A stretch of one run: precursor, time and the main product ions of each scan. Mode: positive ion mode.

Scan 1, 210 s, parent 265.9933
# Strong, 20-100%
177.967	210.005	218.994	186.019	194.993	191.994	195.978	163.002
# Weak, 0-20%
184.986	200.983	237.999	134.961	113.964	148.988	243.988	149.972	205.961	172.988	166.999	175.988	90.948	178.989	144.992	84.960	176.983	205.025	202.962	182.985	248.881	184.003	161.970	155.974	90.971	117.980	104.951	131.961

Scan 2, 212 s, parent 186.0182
# Strong, 20-100%
144.982	121.966	146.060
# Weak, 0-20%
104.045	84.960	103.956	126.091	143.981	167.999	119.014	172.977	126.972

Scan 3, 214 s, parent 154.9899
# Strong, 20-100%
114.091	114.066	113.964	113.017
# Weak, 0-20%
154.990	114.017	131.974	102.025	114.030	112.018	90.001	115.095	101.011	91.001	140.951	126.972	90.947	93.020

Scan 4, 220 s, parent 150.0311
# Strong, 20-100%
110.020	87.004	113.963
# Weak, 0-20%
77.999	131.974	109.022

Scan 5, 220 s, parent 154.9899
# Strong, 20-100%
114.091	113.964	114.066
# Weak, 0-20%
154.990	113.017	131.974	114.016	115.095	90.001	114.030	101.011	102.025	90.948	112.018	102.010

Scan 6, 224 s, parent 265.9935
# Strong, 20-100%
177.967	210.004	218.994	195.978	194.994	191.995	237.999
# Weak, 0-20%
163.002	200.983	205.962	134.961	148.989	186.019	149.972	90.948	202.962	205.024	166.999	152.972	219.992	220.973	83.060	243.989	172.988	144.992

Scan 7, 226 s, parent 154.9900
# Strong, 20-100%
114.091	114.066	113.964
# Weak, 0-20%
154.990	113.017	131.974	115.095	114.029	102.025	114.017	90.948	112.018	90.001	140.951

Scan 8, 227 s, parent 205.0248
# Strong, 20-100%
113.964	139.982	154.990	131.974	164.071	146.060
# Weak, 0-20%
84.960	141.978	178.991	140.981	141.958	126.055	163.000	144.992	151.122	159.970

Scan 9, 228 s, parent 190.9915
# Strong, 20-100%
167.976	139.982	128.019	190.993	150.014	121.966	141.025	169.020	151.035	116.966	167.025	149.014
# Weak, 0-20%
118.010	173.030	123.964	125.964	168.979	98.024	146.981	164.041	132.004	110.020	146.030	122.019	144.982	155.974	119.035	173.873	109.005	151.008	173.996	110.029	103.922

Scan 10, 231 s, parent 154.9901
# Strong, 20-100%
114.091	114.066	113.964
# Weak, 0-20%
131.974	154.990	115.095	113.017	114.030	90.948	114.016

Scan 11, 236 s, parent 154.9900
# Strong, 20-100%
114.091	114.066
# Weak, 0-20%
113.964	154.990	131.974	115.095	114.030	102.025	113.017

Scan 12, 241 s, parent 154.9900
# Strong, 20-100%
114.091	114.066	113.964
# Weak, 0-20%
114.030	154.990	131.974	102.025	115.095	113.017	90.948	115.039

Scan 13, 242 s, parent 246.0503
# Strong, 20-100%
163.003	177.967	144.992	186.018	84.960	195.978	218.993
# Weak, 0-20%
205.962	90.948	205.024	98.986	180.975	116.997	181.013	124.087	135.007	136.985	101.986	182.970	90.972	134.961	104.951	203.991	138.981	200.983	102.970	83.060	140.013

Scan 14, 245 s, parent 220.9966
# Strong, 20-100%
105.033
# Weak, 0-20%
111.968	139.963	157.974	180.065	180.990	106.037	129.979	152.995	116.997	98.986	128.951

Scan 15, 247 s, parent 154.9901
# Strong, 20-100%
114.091	114.066
# Weak, 0-20%
113.964	114.030	115.094	154.990	102.025	131.974	113.017

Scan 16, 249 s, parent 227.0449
# Strong, 20-100%
163.002	186.018	186.956	84.960	163.940	144.992	128.951	181.951	98.987
# Weak, 0-20%
116.997	204.966	146.961	169.977	161.969	135.008	102.970	105.935	181.013	125.986	101.986	163.963	117.980	123.945	184.985	135.945	158.024	158.961	90.977	140.996	140.013	186.981	141.958	204.029	143.997	114.956	119.975

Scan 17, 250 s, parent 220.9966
# Strong, 20-100%
105.033
# Weak, 0-20%
111.968	180.066	139.963	180.990	157.974	106.037	98.987	135.008	140.013	116.997	152.995

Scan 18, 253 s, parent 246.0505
# Strong, 20-100%
163.003	186.019	144.992	177.967	84.960
# Weak, 0-20%
218.993	98.987	205.024	195.977	181.013	124.087	205.962	116.997	90.948	200.982	101.986	203.991	136.985	180.975	135.007	227.045	204.029	104.951	182.971	125.986	102.970	140.013	113.963	205.987

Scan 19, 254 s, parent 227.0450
# Strong, 20-100%
163.002	186.018	84.960	186.956	144.992	163.940	128.951	181.951
# Weak, 0-20%
98.986	116.997	204.966	169.977	146.961	125.986	105.935	181.013	135.008	101.986	161.969	158.024	90.977	140.013	143.997	184.986	102.970	135.945	204.029	163.965	117.980	186.982	119.975	139.988	119.997	227.046	158.962	115.964

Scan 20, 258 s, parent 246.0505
# Strong, 20-100%
163.003	186.018	144.992	177.967	84.960	218.993	124.087
# Weak, 0-20%
205.025	205.962	98.986	195.978	181.013	116.997	180.975	203.992	90.948	136.985	200.982	125.986	227.046	204.029	102.970	182.971	135.007	140.013	101.986	205.987	83.060	134.961

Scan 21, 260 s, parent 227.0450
# Strong, 20-100%
163.003	186.018	84.960	186.956	144.992	163.940	181.951	98.986	128.951
# Weak, 0-20%
116.997	125.986	146.961	169.977	184.986	204.967	161.970	181.014	135.007	140.013	105.935	102.970	204.029	101.986	143.997	140.996	163.965	158.024	186.982	117.980	90.977	139.988	227.046	135.945	123.945	116.972	153.956

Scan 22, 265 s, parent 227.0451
# Strong, 20-100%
186.018	163.002	144.992	84.960	186.956	163.940	98.986	181.951
# Weak, 0-20%
128.951	125.986	169.977	161.970	116.997	184.985	186.980	117.980	146.961	227.046	135.008	140.013	101.986	119.975	102.970	105.935	204.030	143.996	204.967	140.996	116.972	163.963	181.013	139.988	90.977	141.983	158.023	142.991

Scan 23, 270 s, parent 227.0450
# Strong, 20-100%
186.018	163.003	84.960	144.992	186.956	163.940
# Weak, 0-20%
128.951	98.987	184.985	181.951	116.997	161.970	186.981	125.986	169.977	140.013	163.964	139.988	140.995	146.961	117.980	204.967	102.970	90.977	116.972	119.975	227.045	114.956	101.986	142.991	181.013	105.935	135.007	143.997	204.029	141.983

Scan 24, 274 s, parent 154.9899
# Strong, 20-100%
114.091	114.066
# Weak, 0-20%
113.017	115.095	114.017	114.030	102.025	112.018

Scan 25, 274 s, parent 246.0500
# Strong, 20-100%
186.018	163.003	144.992	124.087	177.967	218.993	84.960	203.991
# Weak, 0-20%
205.987	180.975	98.987	160.002	205.024	136.986	182.971	195.977	205.962	161.997	125.986	200.983	204.029	116.997	227.045	138.981	90.948	181.013	83.060	204.990	164.960	132.990	113.964	157.986	162.966

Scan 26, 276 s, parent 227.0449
# Strong, 20-100%
186.018	163.003	144.992	84.960	186.956	184.985	163.940	161.970	186.981	98.987
# Weak, 0-20%
128.950	139.988	181.950	117.980	125.986	140.996	116.972	142.991	141.983	90.977	163.964	169.978	116.997	140.013	114.956	119.975	158.024	204.967	115.964	102.970	167.013	143.959	105.935	146.961	143.997	227.045

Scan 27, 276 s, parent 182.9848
# Strong, 20-100%
141.983	118.967	121.040	181.051	142.045
# Weak, 0-20%
139.988	120.015	113.964	143.035	110.023	140.996	122.030	116.971	121.015	142.086	98.060	131.039	141.025

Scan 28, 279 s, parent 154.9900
# Strong, 20-100%
114.091	114.066
# Weak, 0-20%
113.017	114.030	115.095	112.018	114.017

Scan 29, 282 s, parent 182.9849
# Strong, 20-100%
141.983	118.967	121.015	139.988
# Weak, 0-20%
142.045	181.051	121.040	122.012	130.020	98.024	142.026	113.963	134.986	120.015	110.024	82.041

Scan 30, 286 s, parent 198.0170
# Strong, 20-100%
158.154	115.964	156.991
# Weak, 0-20%
133.975	132.991	102.091	114.980

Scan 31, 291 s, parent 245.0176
# Strong, 20-100%
203.991	160.002	180.975	186.019	136.985	245.018	132.991
# Weak, 0-20%
163.003	144.992	162.965	157.986	199.012	118.975	84.960	204.990	114.979	133.962	107.959	150.965	134.970	173.981	205.024	175.996	91.964	227.045	158.994	204.030	174.988

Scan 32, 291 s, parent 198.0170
# Strong, 20-100%
115.964	156.991	158.154	133.975
# Weak, 0-20%
132.990	114.980	102.091

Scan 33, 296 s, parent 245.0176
# Strong, 20-100%
203.991	160.002	180.975	136.986	245.018
# Weak, 0-20%
186.018	132.991	163.002	157.986	199.012	162.965	107.959	162.907	133.962	114.980	204.992	144.992	173.981	118.975	150.965	84.960	174.988	130.974	175.996

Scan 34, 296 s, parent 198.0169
# Strong, 20-100%
156.991	115.964	158.154	133.975
# Weak, 0-20%
132.990	114.980	102.091

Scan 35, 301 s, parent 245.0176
# Strong, 20-100%
203.991	160.001	180.975	136.985	245.017
# Weak, 0-20%
162.907	199.013	162.965	186.019	132.991	133.962	114.980	157.986	118.975	204.992	91.964	201.990	173.981	150.964	174.989	201.028	175.997	107.959

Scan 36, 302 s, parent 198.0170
# Strong, 20-100%
156.991	115.964	158.154
# Weak, 0-20%
133.975	132.990	157.993	114.980

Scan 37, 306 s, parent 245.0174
# Strong, 20-100%
203.991	160.001	162.907	245.017	180.975	136.986
# Weak, 0-20%
132.990	199.013	162.964	186.018	114.980	157.986	133.962	204.991	173.981	150.965	118.974	107.959	134.970	202.992	130.974

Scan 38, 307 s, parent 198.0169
# Strong, 20-100%
156.991	115.964	158.154
# Weak, 0-20%
133.974	132.991	114.980	198.017	157.994

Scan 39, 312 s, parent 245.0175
# Strong, 20-100%
203.991	162.907	160.002	136.985	180.975	245.018
# Weak, 0-20%
132.990	199.012	162.964	133.962	114.980	204.992	157.986	203.933	173.981	201.990	118.975	134.970	107.959	202.993	163.907	150.965

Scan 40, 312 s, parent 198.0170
# Strong, 20-100%
156.991	115.964	158.154
# Weak, 0-20%
133.975	132.991	154.990	198.017	113.964

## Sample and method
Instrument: Q Exactive
Method: C18 RP-UHPLC, Q Exactive, positive mode
Run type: blank
